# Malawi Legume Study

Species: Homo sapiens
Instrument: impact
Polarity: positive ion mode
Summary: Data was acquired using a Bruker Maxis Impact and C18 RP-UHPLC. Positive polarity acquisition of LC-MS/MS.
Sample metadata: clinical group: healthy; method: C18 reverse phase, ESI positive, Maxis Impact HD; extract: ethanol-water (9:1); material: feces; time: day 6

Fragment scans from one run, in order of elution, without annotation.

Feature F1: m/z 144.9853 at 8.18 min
- 85.008   63
- 86.037   72
- 104.045   131
- 117.953   59
- 121.969   999
- 123.969   118
- 123.994   53
- 127.976   40
- 131.964   139

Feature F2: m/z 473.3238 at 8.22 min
- 200.954   100
- 249.071   504
- 305.136   408
- 361.194   999
- 362.200   176
- 417.262   543
- 418.265   210
- 424.732   82
- 471.339   370
- 473.320   972

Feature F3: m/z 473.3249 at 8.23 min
- 249.072   534
- 250.074   84
- 305.134   680
- 306.138   190
- 361.199   716
- 362.210   91
- 417.260   564
- 418.262   260
- 471.334   374
- 473.321   999

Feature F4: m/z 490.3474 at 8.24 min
- 120.960   94
- 226.959   177
- 249.073   574
- 305.135   245
- 361.200   568
- 378.814   103
- 417.259   451
- 473.323   999
- 474.336   108
- 488.317   88

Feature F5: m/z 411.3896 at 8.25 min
- 109.102   999
- 110.103   115
- 127.114   279
- 211.098   57
- 212.051   62
- 252.034   62
- 268.286   59
- 362.997   53
- 393.374   150
- 409.232   67

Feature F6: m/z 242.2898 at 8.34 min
- 182.900   265
- 184.893   999
- 187.052   343
- 199.991   328
- 200.090   297
- 212.923   406
- 228.137   390

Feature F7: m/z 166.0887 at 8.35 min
- 83.061   74
- 84.049   42
- 124.089   999
- 125.056   58
- 125.074   59
- 125.102   40
- 148.092   108

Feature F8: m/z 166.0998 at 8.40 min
- 107.063   41
- 120.083   30
- 121.973   30
- 124.088   959
- 125.086   96
- 148.086   38
- 150.065   38
- 166.100   999

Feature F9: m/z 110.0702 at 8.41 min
- 83.063   103
- 97.011   83
- 106.017   276
- 110.072   999

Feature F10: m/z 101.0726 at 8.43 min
- 83.090   130
- 97.994   44
- 101.073   999

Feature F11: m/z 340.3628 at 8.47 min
- 221.043   28
- 224.957   38
- 226.223   36
- 282.123   27
- 284.835   42
- 293.917   40
- 321.316   54
- 338.115   328
- 338.170   32
- 340.364   999

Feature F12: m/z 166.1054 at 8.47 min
- 83.063   80
- 124.088   999
- 125.089   91
- 139.101   31
- 148.090   113

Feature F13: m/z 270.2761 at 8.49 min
- 85.103   76
- 124.092   71
- 146.081   79
- 184.891   123
- 208.114   84
- 214.068   79
- 227.137   76
- 230.142   123
- 253.096   92
- 270.280   999

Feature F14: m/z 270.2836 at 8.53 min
- 99.047   61
- 146.982   45
- 186.137   54
- 203.947   54
- 207.945   80
- 211.040   61
- 225.169   54
- 230.135   164
- 254.256   71
- 270.281   999

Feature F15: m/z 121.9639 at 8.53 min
- 95.059   190
- 121.966   999

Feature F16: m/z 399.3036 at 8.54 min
- 197.078   509
- 266.288   566
- 268.296   999
- 268.977   509
- 311.297   867
- 349.319   528
- 352.800   716
- 354.313   603
- 383.152   754
- 397.277   754

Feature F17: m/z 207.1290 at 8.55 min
- 124.085   135
- 125.115   97
- 126.105   80
- 148.083   304
- 150.106   83
- 164.117   100
- 165.080   86
- 165.112   795
- 166.087   135
- 207.126   999

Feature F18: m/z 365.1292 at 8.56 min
- 82.948   302
- 90.976   999
- 184.893   441
- 186.885   325
- 219.985   314
- 251.038   337
- 252.876   709
- 281.145   453
- 299.107   418
- 306.002   453

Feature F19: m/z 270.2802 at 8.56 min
- 109.099   60
- 123.052   58
- 138.066   51
- 172.089   43
- 189.114   45
- 200.865   49
- 210.147   51
- 230.137   114
- 232.118   41
- 270.278   999

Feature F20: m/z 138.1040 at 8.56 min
- 121.043   86
- 121.079   55
- 136.085   57
- 138.102   999

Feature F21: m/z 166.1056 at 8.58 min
- 83.060   74
- 84.044   44
- 107.061   84
- 123.094   32
- 124.087   999
- 125.071   103
- 125.087   107
- 126.075   44
- 148.086   76
- 149.083   42

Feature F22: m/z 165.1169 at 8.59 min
- 81.040   36
- 83.059   50
- 84.044   33
- 107.067   48
- 124.087   999
- 125.086   52
- 148.088   83

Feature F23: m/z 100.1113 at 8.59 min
- 83.085   740
- 88.003   276
- 97.010   336
- 98.005   344
- 100.111   999

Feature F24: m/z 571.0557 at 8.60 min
- 117.092   172
- 186.123   150
- 208.104   85
- 215.150   103
- 233.019   94
- 247.832   112
- 291.218   107
- 568.371   98
- 568.562   90
- 571.056   999

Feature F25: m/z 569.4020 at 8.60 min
- 100.070   341
- 182.896   290
- 186.126   435
- 215.147   418
- 229.137   290
- 244.169   999
- 282.279   393
- 300.291   324
- 403.784   290
- 566.560   470

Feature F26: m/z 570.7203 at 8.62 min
- 81.030   120
- 117.090   66
- 140.069   50
- 175.134   100
- 244.165   62
- 247.840   62
- 273.183   57
- 567.347   54
- 568.572   120
- 570.720   999

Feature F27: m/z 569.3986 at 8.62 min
- 81.032   508
- 117.092   999
- 158.975   500
- 186.125   687
- 215.142   473
- 226.954   544
- 499.277   366
- 524.348   339
- 554.406   375
- 566.523   357

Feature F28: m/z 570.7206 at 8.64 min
- 81.031   82
- 87.044   46
- 117.090   62
- 175.135   39
- 186.127   87
- 200.953   52
- 248.164   52
- 273.185   81
- 313.196   42
- 570.721   999

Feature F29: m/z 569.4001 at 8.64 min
- 81.032   999
- 117.091   485
- 184.896   425
- 215.147   781
- 273.168   435
- 291.221   415
- 337.105   376
- 371.251   455
- 564.399   445
- 566.558   386

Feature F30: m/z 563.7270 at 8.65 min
- 117.091   151
- 175.133   236
- 184.891   144
- 186.118   193
- 215.141   174
- 248.166   147
- 310.307   174
- 560.330   147
- 561.250   164
- 561.322   999
